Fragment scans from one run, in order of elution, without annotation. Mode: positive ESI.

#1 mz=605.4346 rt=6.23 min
315.188 , 100; 316.190 , 66; 539.974 , 50; 251.033 , 48; 414.672 , 45; 277.036 , 43; 433.882 , 42; 437.236 , 42; 603.466 , 41; 315.136 , 40; 453.339 , 40; 259.112 , 39; 470.435 , 39; 591.179 , 39; 341.246 , 38; 349.197 , 38; 603.407 , 38; 117.095 , 37; 590.536 , 37; 458.170 , 36; 270.260 , 35; 489.484 , 34; 134.095 , 33; 229.909 , 33; 598.383 , 33; 284.254 , 32; 472.081 , 32; 204.887 , 31

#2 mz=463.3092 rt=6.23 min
337.161 , 100; 186.079 , 62; 411.178 , 61; 305.812 , 58; 229.016 , 57; 443.134 , 55; 292.106 , 53; 321.046 , 53; 351.126 , 53; 158.093 , 52; 173.158 , 52; 395.297 , 51; 128.912 , 50; 377.192 , 50; 415.171 , 50; 359.975 , 49; 322.900 , 48; 366.153 , 48; 310.998 , 47; 323.250 , 47; 289.188 , 45; 111.046 , 44; 157.076 , 44; 266.062 , 44; 399.164 , 44; 285.060 , 43; 207.247 , 42; 378.178 , 42

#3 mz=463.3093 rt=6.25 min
377.187 , 100; 127.032 , 71; 337.166 , 47; 363.195 , 47; 378.692 , 46; 429.812 , 44; 378.194 , 42; 437.129 , 42; 158.075 , 41; 461.285 , 41; 174.943 , 40; 186.083 , 40; 235.275 , 40; 338.166 , 40; 145.070 , 39; 187.068 , 39; 199.089 , 39; 385.082 , 39; 111.034 , 38; 385.168 , 38; 401.162 , 38; 460.183 , 36; 250.242 , 35; 455.957 , 35; 461.337 , 34; 100.037 , 34; 315.192 , 34; 448.997 , 34

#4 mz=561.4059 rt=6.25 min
213.087 , 100; 371.166 , 88; 377.299 , 79; 514.209 , 79; 143.015 , 78; 416.201 , 78; 421.325 , 76; 382.856 , 72; 225.159 , 71; 519.336 , 71; 531.255 , 71; 553.095 , 71; 557.748 , 69; 244.137 , 67; 388.884 , 67; 204.907 , 66; 316.197 , 66; 313.196 , 64; 375.978 , 64; 500.398 , 64; 555.930 , 64; 518.361 , 62; 525.878 , 62; 365.760 , 60; 305.244 , 59; 402.443 , 59; 471.251 , 59; 513.312 , 57

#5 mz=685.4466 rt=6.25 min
683.439 , 100; 133.065 , 93; 233.106 , 68; 571.210 , 67; 445.054 , 66; 184.162 , 64; 331.181 , 59; 162.939 , 57; 392.271 , 57; 426.155 , 55; 311.269 , 54; 653.119 , 54; 589.409 , 53; 289.286 , 51; 391.286 , 51; 550.122 , 51; 215.090 , 50; 261.910 , 50; 363.165 , 49; 374.821 , 47; 331.225 , 46; 426.780 , 46; 449.731 , 45; 574.108 , 45; 271.108 , 43; 444.983 , 42; 644.324 , 42; 540.085 , 41

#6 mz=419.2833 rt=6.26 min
419.277 , 100; 171.066 , 21; 325.164 , 15; 198.065 , 13; 128.987 , 12; 365.859 , 12; 205.968 , 11; 293.142 , 11; 204.907 , 11; 152.940 , 11; 324.224 , 11; 127.030 , 11; 111.036 , 10; 347.165 , 10; 132.079 , 10; 155.005 , 10; 296.857 , 10; 321.121 , 10; 147.112 , 10; 296.075 , 10; 117.005 , 9; 229.167 , 9; 308.151 , 9; 229.109 , 9; 181.018 , 9; 200.143 , 8; 248.089 , 8; 255.788 , 8

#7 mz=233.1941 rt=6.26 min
233.191 , 100; 218.152 , 53; 158.090 , 49; 133.102 , 45; 105.068 , 44; 157.101 , 38; 140.997 , 37; 163.112 , 37; 134.938 , 34; 217.165 , 34; 94.896 , 32; 161.095 , 32; 184.943 , 27; 133.067 , 19

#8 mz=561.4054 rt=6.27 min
175.127 , 100; 559.399 , 91; 203.184 , 84; 228.932 , 84; 490.828 , 84; 312.770 , 79; 474.935 , 79; 281.689 , 78; 327.832 , 76; 440.824 , 76; 393.219 , 74; 362.092 , 71; 428.175 , 71; 183.080 , 69; 253.080 , 69; 331.953 , 69; 356.885 , 69; 380.891 , 69; 473.076 , 67; 169.096 , 65; 210.082 , 65; 373.039 , 65; 302.213 , 64; 374.082 , 64; 416.774 , 60; 134.836 , 59; 163.031 , 59; 347.265 , 59

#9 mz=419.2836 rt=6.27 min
275.154 , 100; 140.004 , 96; 192.116 , 92; 223.154 , 90; 371.764 , 90; 403.194 , 90; 318.839 , 84; 333.170 , 82; 384.965 , 82; 287.036 , 80; 171.065 , 78; 360.160 , 78; 120.082 , 76; 304.904 , 73; 325.871 , 73; 297.330 , 69; 347.206 , 69; 200.104 , 67; 293.142 , 65; 335.174 , 65; 173.013 , 63; 177.182 , 63; 285.003 , 61; 357.144 , 61; 362.183 , 61; 401.063 , 61; 417.079 , 59; 209.843 , 57

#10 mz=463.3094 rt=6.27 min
448.011 , 100; 199.086 , 86; 365.208 , 84; 401.149 , 74; 186.095 , 72; 258.981 , 71; 169.099 , 65; 203.031 , 64; 360.024 , 64; 156.077 , 62; 243.105 , 58; 383.148 , 58; 386.353 , 58; 240.981 , 57; 384.146 , 57; 131.915 , 54; 306.888 , 49; 419.169 , 48; 422.404 , 46; 171.061 , 45; 289.083 , 39; 328.218 , 39; 385.278 , 38; 338.157 , 36; 423.223 , 36; 437.183 , 35; 370.246 , 30; 130.881 , 29

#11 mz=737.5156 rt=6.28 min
278.884 , 100; 662.394 , 95; 337.236 , 91; 640.087 , 86; 626.001 , 82; 208.136 , 80; 164.924 , 77; 240.926 , 73; 592.234 , 73; 184.881 , 68; 462.170 , 68; 536.778 , 68; 254.942 , 66; 587.102 , 66; 446.025 , 64; 702.887 , 61; 329.254 , 57; 343.212 , 55; 374.301 , 54; 511.280 , 54; 574.368 , 54; 411.141 , 52; 576.818 , 52; 734.741 , 52; 344.160 , 50; 479.008 , 50; 305.171 , 46; 469.762 , 46

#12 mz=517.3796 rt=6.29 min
517.372 , 100; 447.245 , 14; 175.156 , 11; 229.927 , 11; 355.229 , 10; 219.085 , 10; 139.034 , 10; 154.003 , 9; 170.998 , 9; 171.069 , 9; 512.068 , 9; 515.573 , 9; 371.262 , 9; 435.222 , 9; 144.043 , 8; 248.123 , 8; 445.130 , 8; 157.078 , 8; 278.857 , 8; 372.874 , 8; 105.064 , 8; 241.894 , 8; 103.058 , 8; 159.078 , 8; 257.143 , 8; 474.185 , 8; 488.789 , 8; 350.166 , 8

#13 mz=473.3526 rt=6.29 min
473.346 , 100; 166.082 , 9; 275.990 , 9; 277.317 , 8; 379.398 , 7; 205.161 , 7; 303.904 , 7; 386.146 , 7; 236.131 , 6; 297.028 , 6; 307.097 , 6; 277.981 , 6; 305.161 , 6; 356.280 , 6; 234.095 , 5; 470.310 , 5; 299.162 , 5; 406.365 , 5; 412.260 , 5; 471.338 , 5; 336.918 , 4; 399.184 , 4; 185.038 , 4; 362.297 , 4; 385.188 , 4; 444.249 , 4; 405.179 , 3; 185.227 , 3

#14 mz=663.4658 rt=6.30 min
439.205 , 100; 495.265 , 79; 551.325 , 76; 383.143 , 51; 496.267 , 40; 440.210 , 30; 307.108 , 29; 607.385 , 28; 497.275 , 27; 311.796 , 25; 552.337 , 25; 353.958 , 23; 251.044 , 22; 415.946 , 20; 291.137 , 20; 371.170 , 19; 253.942 , 18; 442.794 , 18; 293.166 , 17; 391.912 , 17; 584.929 , 17; 646.301 , 17; 231.157 , 17; 421.934 , 17; 192.006 , 16; 327.064 , 16; 268.333 , 16; 563.270 , 16

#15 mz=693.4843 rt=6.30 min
158.960 , 100; 509.086 , 92; 402.735 , 91; 372.152 , 89; 432.813 , 83; 320.829 , 79; 284.966 , 75; 301.134 , 75; 371.164 , 75; 375.199 , 75; 469.150 , 75; 573.162 , 75; 189.129 , 72; 282.124 , 72; 568.379 , 72; 293.881 , 70; 631.666 , 70; 653.409 , 70; 102.884 , 66; 246.859 , 64; 444.824 , 62; 473.154 , 62; 563.285 , 62; 540.187 , 58; 545.269 , 58; 232.159 , 55; 309.950 , 55; 331.221 , 53

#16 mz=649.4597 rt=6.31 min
373.797 , 100; 364.224 , 92; 201.012 , 85; 390.704 , 78; 455.890 , 78; 556.029 , 77; 324.916 , 75; 482.871 , 75; 324.325 , 72; 323.254 , 70; 476.116 , 70; 358.244 , 68; 449.930 , 68; 393.822 , 67; 583.044 , 67; 645.426 , 67; 298.932 , 65; 337.123 , 65; 375.246 , 62; 604.410 , 62; 633.348 , 62; 369.665 , 60; 375.195 , 60; 493.809 , 60; 573.072 , 58; 381.323 , 57; 274.148 , 55; 294.871 , 55

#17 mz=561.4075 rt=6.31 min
293.171 , 100; 315.182 , 68; 291.226 , 66; 305.185 , 66; 420.990 , 64; 165.075 , 62; 147.112 , 57; 291.158 , 55; 371.442 , 54; 419.844 , 51; 181.042 , 50; 406.020 , 50; 195.104 , 47; 289.215 , 47; 221.151 , 46; 382.941 , 46; 559.371 , 46; 394.114 , 45; 495.606 , 45; 328.186 , 43; 503.167 , 43; 294.177 , 42; 317.136 , 41; 405.002 , 39; 558.369 , 37; 496.080 , 34; 519.857 , 31; 291.963 , 30

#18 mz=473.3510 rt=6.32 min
135.118 , 100; 157.054 , 85; 293.179 , 79; 111.111 , 75; 401.206 , 75; 260.987 , 72; 123.122 , 70; 68.880 , 69; 394.707 , 69; 306.146 , 67; 349.189 , 64; 460.209 , 64; 223.145 , 62; 354.164 , 61; 138.058 , 57; 273.151 , 57; 427.356 , 57; 442.665 , 57; 414.210 , 56; 445.731 , 52; 206.935 , 51; 390.700 , 49; 426.230 , 49; 277.122 , 44; 168.008 , 43; 333.238 , 43; 359.726 , 43; 387.226 , 39

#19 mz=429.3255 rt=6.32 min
429.320 , 100; 366.130 , 14; 283.181 , 11; 339.220 , 10; 426.493 , 10; 370.871 , 10; 155.005 , 10; 318.168 , 10; 405.163 , 10; 248.890 , 10; 343.150 , 10; 109.096 , 9; 212.846 , 9; 125.026 , 9; 233.031 , 9; 356.385 , 8; 163.115 , 8; 227.918 , 8; 324.210 , 8; 368.365 , 8; 169.083 , 8; 197.013 , 7; 183.067 , 7; 279.137 , 7; 152.812 , 6; 185.905 , 6; 294.157 , 6; 311.293 , 6

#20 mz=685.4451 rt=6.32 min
685.435 , 100; 132.964 , 17; 496.267 , 17; 344.911 , 16; 402.671 , 15; 467.220 , 15; 682.384 , 14; 302.147 , 14; 412.802 , 14; 569.290 , 14; 342.229 , 13; 414.262 , 13; 646.109 , 13; 683.266 , 13; 293.189 , 13; 683.446 , 12; 285.951 , 12; 626.326 , 12; 405.860 , 12; 605.419 , 12; 259.949 , 11; 351.290 , 11; 301.138 , 11; 352.220 , 11; 411.227 , 11; 419.183 , 11; 676.499 , 11; 533.795 , 11

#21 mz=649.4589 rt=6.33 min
293.175 , 100; 338.216 , 76; 288.927 , 74; 261.225 , 71; 647.370 , 71; 350.258 , 67; 445.710 , 66; 218.066 , 62; 353.169 , 62; 308.249 , 61; 390.810 , 61; 371.116 , 59; 233.186 , 58; 541.442 , 58; 633.293 , 58; 267.086 , 57; 371.147 , 57; 537.042 , 57; 250.834 , 55; 294.168 , 54; 185.081 , 53; 583.130 , 53; 232.909 , 51; 451.151 , 51; 158.967 , 49; 205.135 , 49; 136.073 , 47; 365.152 , 47

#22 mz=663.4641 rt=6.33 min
495.264 , 100; 439.199 , 82; 327.078 , 77; 551.325 , 65; 496.267 , 60; 383.142 , 36; 607.401 , 35; 252.038 , 28; 497.274 , 28; 661.490 , 27; 552.317 , 20; 392.310 , 20; 663.469 , 19; 384.142 , 18; 441.206 , 17; 386.278 , 17; 548.369 , 16; 134.109 , 15; 215.053 , 15; 440.206 , 15; 325.222 , 15; 452.323 , 15; 502.346 , 14; 347.896 , 14; 251.047 , 14; 515.144 , 14; 587.396 , 14; 182.940 , 13

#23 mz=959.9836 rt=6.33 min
686.430 , 100; 685.428 , 79; 687.467 , 45; 785.162 , 29; 294.193 , 29; 440.068 , 26; 685.354 , 26; 162.016 , 26; 416.848 , 24; 293.172 , 23; 295.175 , 23; 335.112 , 22; 226.955 , 19; 294.168 , 19; 671.729 , 19; 690.234 , 18; 799.802 , 18; 688.478 , 18; 840.294 , 18; 600.141 , 17; 690.109 , 17; 716.754 , 17; 342.199 , 17; 684.276 , 17; 301.217 , 16; 339.150 , 15; 656.588 , 15; 933.040 , 15

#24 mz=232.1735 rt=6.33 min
217.146 , 100; 232.171 , 77; 216.138 , 70; 202.122 , 49; 146.097 , 25; 184.116 , 24; 212.245 , 24; 140.176 , 22; 188.150 , 22; 119.964 , 22; 87.121 , 20; 172.127 , 19; 107.072 , 18; 121.961 , 18; 129.829 , 17; 143.065 , 17; 175.138 , 16; 186.106 , 16; 148.123 , 15; 201.119 , 15; 218.149 , 14; 216.192 , 12; 157.111 , 12; 185.043 , 10; 175.918 , 9; 201.060 , 6

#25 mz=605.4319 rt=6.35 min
305.251 , 100; 307.038 , 96; 463.768 , 96; 538.153 , 96; 428.088 , 94; 331.141 , 92; 459.061 , 90; 347.243 , 88; 334.220 , 84; 375.238 , 82; 432.858 , 80; 307.237 , 78; 333.234 , 78; 551.299 , 78; 599.083 , 78; 335.203 , 73; 389.021 , 73; 156.946 , 71; 459.850 , 71; 542.071 , 69; 331.083 , 67; 411.872 , 67; 600.058 , 67; 184.873 , 63; 235.938 , 63; 250.188 , 63; 262.168 , 63; 294.994 , 63

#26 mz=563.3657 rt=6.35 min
561.395 , 100; 293.177 , 16; 563.363 , 11; 271.187 , 9; 209.249 , 9; 98.106 , 8; 548.219 , 8; 323.061 , 8; 361.192 , 7; 142.944 , 7; 150.951 , 7; 519.313 , 7; 277.152 , 6; 295.185 , 6; 325.254 , 6; 344.168 , 6; 551.322 , 6; 234.839 , 6; 238.851 , 6; 561.580 , 6; 330.902 , 6; 262.174 , 6; 467.276 , 6; 513.330 , 6; 561.274 , 6; 166.978 , 5; 552.706 , 5; 306.139 , 5

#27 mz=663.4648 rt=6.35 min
495.262 , 100; 383.138 , 46; 496.264 , 36; 327.080 , 33; 551.332 , 28; 663.463 , 27; 439.201 , 27; 440.199 , 20; 607.377 , 20; 552.332 , 17; 450.551 , 14; 544.393 , 14; 296.092 , 13; 384.140 , 13; 495.349 , 13; 356.088 , 13; 432.812 , 12; 601.107 , 12; 387.128 , 11; 236.920 , 11; 310.156 , 11; 387.684 , 11; 244.130 , 11; 258.910 , 11; 332.236 , 11; 496.111 , 11; 515.546 , 11; 294.103 , 10

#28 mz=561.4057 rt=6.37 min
266.146 , 100; 70.087 , 96; 346.971 , 94; 339.120 , 91; 347.005 , 91; 534.571 , 89; 166.145 , 83; 462.260 , 83; 513.856 , 83; 105.110 , 81; 388.346 , 80; 133.085 , 78; 287.150 , 78; 331.869 , 78; 347.654 , 72; 366.220 , 72; 458.152 , 72; 540.273 , 72; 397.304 , 70; 338.288 , 69; 352.876 , 69; 438.215 , 69; 504.292 , 69; 213.057 , 67; 363.172 , 63; 410.285 , 63; 476.171 , 63; 182.120 , 61

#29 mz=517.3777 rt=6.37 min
429.299 , 100; 372.435 , 83; 154.166 , 81; 190.168 , 80; 291.847 , 80; 288.125 , 78; 351.185 , 76; 419.333 , 76; 267.121 , 75; 269.207 , 75; 238.113 , 73; 284.146 , 73; 230.255 , 71; 333.038 , 71; 388.283 , 71; 482.778 , 71; 251.859 , 69; 305.310 , 69; 502.050 , 68; 244.983 , 66; 352.204 , 66; 358.186 , 66; 386.290 , 66; 431.215 , 66; 341.775 , 63; 436.030 , 63; 236.170 , 61; 481.921 , 61

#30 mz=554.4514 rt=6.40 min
340.321 , 100; 341.319 , 47; 283.267 , 43; 115.043 , 35; 123.113 , 35; 102.091 , 32; 284.261 , 22; 128.102 , 19; 156.090 , 19; 305.947 , 19; 117.958 , 18; 465.269 , 18; 341.216 , 18; 421.807 , 18; 300.299 , 17; 133.049 , 17; 366.327 , 17; 153.081 , 16; 415.158 , 16; 419.069 , 16; 205.098 , 15; 533.344 , 15; 233.194 , 15; 255.155 , 15; 285.275 , 15; 436.842 , 15; 551.373 , 15; 342.319 , 14

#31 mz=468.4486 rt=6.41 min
311.294 , 100; 368.351 , 38; 312.297 , 30; 369.358 , 25; 102.092 , 23; 328.321 , 13; 313.301 , 8; 103.097 , 5; 394.363 , 4; 95.087 , 4; 148.909 , 4; 311.078 , 4; 50.973 , 3; 335.090 , 3; 306.710 , 3; 150.157 , 3; 199.153 , 3; 211.990 , 3; 333.231 , 3; 460.264 , 3; 116.874 , 3; 72.100 , 3; 199.810 , 3; 236.834 , 3; 98.108 , 3; 129.109 , 3; 137.131 , 3; 164.945 , 3

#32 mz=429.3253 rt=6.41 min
233.998 , 100; 379.692 , 91; 202.094 , 87; 309.281 , 87; 333.845 , 87; 278.904 , 85; 136.922 , 83; 340.294 , 80; 343.220 , 78; 329.181 , 76; 125.062 , 74; 422.412 , 74; 339.315 , 72; 173.016 , 69; 313.347 , 67; 332.356 , 67; 295.203 , 63; 383.015 , 61; 390.062 , 61; 399.176 , 59; 374.001 , 57; 419.024 , 57; 396.088 , 54; 249.053 , 50; 264.866 , 50; 270.126 , 50; 322.993 , 50; 427.368 , 48

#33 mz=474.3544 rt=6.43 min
149.023 , 100; 162.071 , 100; 474.352 , 96; 183.037 , 87; 254.085 , 87; 297.165 , 80; 261.096 , 76; 311.915 , 75; 369.163 , 73; 379.177 , 73; 470.711 , 71; 401.186 , 67; 161.054 , 65; 185.168 , 65; 293.707 , 65; 305.926 , 65; 331.098 , 64; 458.276 , 64; 354.659 , 62; 406.831 , 60; 390.184 , 58; 311.304 , 56; 435.188 , 53; 387.159 , 47; 407.192 , 47; 421.100 , 47; 99.084 , 35; 428.229 , 35

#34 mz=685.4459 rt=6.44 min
683.452 , 100; 195.113 , 93; 313.203 , 93; 609.406 , 88; 344.005 , 86; 501.284 , 78; 516.817 , 78; 351.107 , 75; 399.235 , 75; 465.217 , 73; 229.028 , 69; 392.133 , 69; 300.120 , 68; 384.149 , 68; 551.243 , 68; 341.272 , 66; 553.759 , 66; 349.181 , 64; 440.214 , 63; 175.122 , 61; 198.929 , 61; 427.751 , 61; 667.125 , 61; 361.173 , 59; 620.818 , 59; 482.827 , 58; 487.263 , 58; 546.003 , 58

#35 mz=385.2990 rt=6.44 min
216.989 , 100; 365.125 , 98; 309.200 , 84; 109.027 , 82; 166.875 , 80; 227.173 , 80; 321.164 , 79; 179.946 , 77; 209.174 , 75; 373.739 , 75; 298.168 , 73; 343.171 , 71; 206.114 , 70; 181.045 , 68; 129.861 , 62; 109.071 , 61; 252.896 , 61; 344.781 , 61; 181.983 , 59; 204.990 , 59; 311.149 , 59; 240.117 , 57; 343.223 , 55; 383.292 , 54; 221.148 , 52; 359.748 , 52; 254.767 , 45; 285.006 , 41

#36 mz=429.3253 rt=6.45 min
429.321 , 100; 240.839 , 32; 183.059 , 29; 196.109 , 29; 303.179 , 29; 311.328 , 28; 196.023 , 27; 249.914 , 27; 127.008 , 26; 325.168 , 26; 230.186 , 25; 357.186 , 25; 293.131 , 24; 278.980 , 24; 214.160 , 22; 427.290 , 22; 119.083 , 21; 310.209 , 21; 298.168 , 21; 368.349 , 21; 337.199 , 20; 195.939 , 20; 246.103 , 20; 145.024 , 19; 233.225 , 19; 248.965 , 19; 291.202 , 18; 356.148 , 18

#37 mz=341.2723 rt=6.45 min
176.132 , 100; 214.912 , 90; 158.912 , 83; 220.128 , 79; 238.227 , 60; 233.100 , 50; 186.913 , 44; 152.055 , 21

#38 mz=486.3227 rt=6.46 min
145.077 , 100; 171.092 , 89; 212.120 , 36; 157.075 , 29; 144.067 , 16; 214.133 , 15; 213.120 , 15; 246.104 , 14; 169.078 , 14; 158.081 , 14; 172.094 , 13; 183.092 , 13; 146.078 , 12; 184.096 , 11; 146.062 , 9; 105.002 , 9; 197.105 , 8; 195.093 , 8; 128.049 , 8; 162.035 , 7; 247.108 , 6; 383.155 , 6; 128.955 , 6; 170.905 , 5; 226.939 , 5; 161.813 , 5; 130.029 , 5; 139.952 , 5

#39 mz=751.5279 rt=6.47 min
250.178 , 100; 709.387 , 100; 432.258 , 87; 372.198 , 82; 569.442 , 81; 253.039 , 79; 319.162 , 79; 389.210 , 79; 489.757 , 77; 694.386 , 76; 133.106 , 71; 374.128 , 71; 362.259 , 69; 685.712 , 69; 258.085 , 68; 393.892 , 66; 504.807 , 66; 407.292 , 65; 414.024 , 63; 297.206 , 61; 505.272 , 61; 613.821 , 61; 749.461 , 61; 618.430 , 60; 693.325 , 60; 722.353 , 60; 603.754 , 58; 678.612 , 58

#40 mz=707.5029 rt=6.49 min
495.249 , 100; 477.080 , 82; 478.230 , 82; 295.209 , 80; 651.248 , 79; 596.752 , 75; 508.462 , 72; 644.132 , 72; 693.940 , 72; 405.972 , 70; 513.807 , 69; 246.868 , 67; 248.083 , 67; 181.077 , 64; 280.158 , 64; 319.187 , 64; 364.900 , 64; 516.296 , 64; 517.595 , 64; 439.445 , 62; 462.735 , 62; 526.298 , 62; 534.084 , 62; 551.326 , 61; 661.599 , 61; 183.072 , 59; 251.057 , 59; 439.992 , 59

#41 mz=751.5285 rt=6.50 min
158.972 , 100; 467.323 , 98; 609.764 , 85; 325.260 , 84; 402.251 , 84; 629.386 , 82; 148.933 , 80; 179.860 , 80; 461.238 , 80; 100.113 , 76; 450.706 , 76; 546.412 , 76; 165.157 , 75; 455.341 , 75; 555.109 , 73; 646.098 , 73; 664.444 , 73; 391.215 , 71; 684.514 , 69; 693.337 , 69; 269.028 , 67; 348.776 , 67; 384.204 , 67; 387.194 , 67; 572.890 , 64; 709.387 , 64; 481.406 , 62; 663.459 , 62

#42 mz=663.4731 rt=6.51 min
663.464 , 100; 439.203 , 22; 495.262 , 22; 496.263 , 11; 327.075 , 9; 383.136 , 9; 551.325 , 7; 481.256 , 5; 497.264 , 4; 384.141 , 4; 607.397 , 3; 440.205 , 3; 251.051 , 3; 252.046 , 3; 396.389 , 3; 328.084 , 3; 606.162 , 3; 376.239 , 2; 278.771 , 2; 172.036 , 2; 435.092 , 2; 552.324 , 2; 212.115 , 2; 450.293 , 2; 141.051 , 2; 148.106 , 2; 248.108 , 2; 366.251 , 2

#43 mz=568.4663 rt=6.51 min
368.351 , 100; 311.292 , 49; 312.291 , 31; 102.091 , 20; 369.354 , 14; 123.115 , 14; 234.872 , 13; 124.120 , 11; 370.353 , 11; 328.327 , 9; 298.828 , 8; 309.203 , 8; 261.726 , 8; 117.016 , 8; 321.106 , 8; 166.158 , 8; 163.135 , 7; 201.254 , 7; 215.128 , 7; 298.780 , 7; 123.144 , 7; 368.177 , 7; 135.005 , 7; 195.029 , 7; 199.027 , 7; 203.147 , 7; 353.179 , 7; 411.864 , 7

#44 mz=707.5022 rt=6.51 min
707.492 , 100; 607.378 , 17; 551.327 , 16; 165.070 , 16; 310.296 , 14; 369.216 , 14; 495.271 , 13; 366.126 , 12; 199.100 , 12; 159.123 , 11; 439.178 , 11; 517.264 , 11; 441.212 , 11; 519.775 , 11; 656.352 , 10; 659.369 , 10; 415.272 , 10; 482.040 , 10; 302.185 , 10; 224.953 , 9; 376.279 , 9; 482.975 , 9; 552.336 , 9; 394.169 , 9; 353.980 , 8; 497.743 , 8; 207.167 , 8; 268.904 , 8

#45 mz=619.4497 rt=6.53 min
437.237 , 100; 383.237 , 47; 154.025 , 46; 107.017 , 41; 171.061 , 41; 65.093 , 40; 166.163 , 40; 295.028 , 40; 612.387 , 40; 439.254 , 39; 527.243 , 38; 200.101 , 38; 212.889 , 38; 558.359 , 38; 593.751 , 38; 606.197 , 38; 134.982 , 37; 334.879 , 37; 433.860 , 37; 507.336 , 37; 610.271 , 36; 139.082 , 35; 343.282 , 35; 451.971 , 35; 612.077 , 35; 155.119 , 34; 158.098 , 34; 349.062 , 34

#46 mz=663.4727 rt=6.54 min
663.463 , 100; 495.266 , 46; 551.324 , 34; 439.201 , 32; 383.139 , 21; 327.077 , 17; 496.269 , 13; 552.342 , 13; 384.156 , 11; 497.273 , 10; 608.405 , 10; 384.128 , 8; 440.212 , 8; 380.821 , 7; 607.381 , 7; 341.683 , 7; 419.215 , 7; 385.150 , 6; 363.893 , 6; 438.816 , 6; 496.195 , 6; 487.808 , 6; 375.191 , 6; 284.845 , 6; 250.100 , 5; 52.934 , 5; 301.134 , 5; 553.340 , 5

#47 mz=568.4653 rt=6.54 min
311.289 , 100; 368.347 , 67; 309.206 , 49; 102.094 , 46; 121.100 , 38; 248.883 , 37; 251.029 , 37; 369.356 , 37; 337.206 , 37; 521.251 , 36; 78.896 , 35; 219.807 , 33; 250.147 , 33; 123.115 , 33; 319.187 , 33; 312.294 , 32; 332.980 , 32; 444.895 , 31; 184.875 , 31; 331.170 , 31; 61.952 , 30; 201.963 , 30; 365.254 , 30; 128.111 , 29; 299.196 , 27; 300.051 , 27; 425.079 , 27; 566.368 , 27

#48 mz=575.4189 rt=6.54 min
575.413 , 100; 393.202 , 9; 518.333 , 6; 347.146 , 6; 367.398 , 6; 346.902 , 6; 134.998 , 5; 287.133 , 5; 349.222 , 5; 315.221 , 5; 323.153 , 5; 220.879 , 5; 294.707 , 5; 315.154 , 5; 173.089 , 5; 267.141 , 5; 280.211 , 5; 297.182 , 5; 328.831 , 5; 439.796 , 5; 410.137 , 5; 479.509 , 5; 156.112 , 4; 307.177 , 4; 375.153 , 4; 503.185 , 4; 537.415 , 4; 147.117 , 4

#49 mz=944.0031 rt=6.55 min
685.428 , 100; 230.156 , 70; 166.158 , 69; 686.431 , 65; 246.106 , 64; 344.884 , 52; 405.202 , 51; 579.392 , 51; 771.121 , 51; 512.703 , 49; 587.782 , 48; 328.925 , 47; 268.154 , 46; 443.188 , 46; 459.205 , 46; 542.099 , 46; 576.913 , 45; 373.120 , 44; 337.100 , 43; 512.023 , 43; 728.953 , 43; 286.210 , 41; 329.264 , 40; 340.173 , 40; 440.711 , 40; 494.724 , 40; 940.604 , 38; 158.960 , 37

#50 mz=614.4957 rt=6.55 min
205.087 , 100; 368.364 , 95; 231.044 , 82; 178.839 , 79; 276.142 , 74; 309.191 , 73; 327.223 , 71; 394.370 , 69; 133.085 , 68; 413.752 , 68; 424.120 , 68; 511.217 , 68; 134.086 , 66; 440.815 , 66; 174.128 , 61; 347.206 , 61; 361.176 , 61; 172.854 , 60; 287.154 , 60; 177.112 , 58; 263.032 , 56; 342.210 , 56; 470.327 , 56; 523.107 , 56; 259.952 , 53; 267.170 , 53; 334.241 , 53; 469.089 , 52

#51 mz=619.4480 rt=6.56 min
177.082 , 100; 578.898 , 88; 348.713 , 86; 108.055 , 83; 467.198 , 78; 485.441 , 76; 532.282 , 76; 375.099 , 75; 418.869 , 75; 420.667 , 75; 505.983 , 75; 348.189 , 73; 419.187 , 71; 133.070 , 70; 354.974 , 70; 381.692 , 70; 388.248 , 70; 243.121 , 68; 291.310 , 68; 357.144 , 64; 615.830 , 61; 309.218 , 59; 185.084 , 58; 558.472 , 58; 437.221 , 56; 244.824 , 54; 617.851 , 54; 154.156 , 53

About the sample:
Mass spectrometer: maXis
Run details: run type: standard; dose: 10 µM; extract: methanol
Title: NIH Pharmacologically Active Library
MassIVE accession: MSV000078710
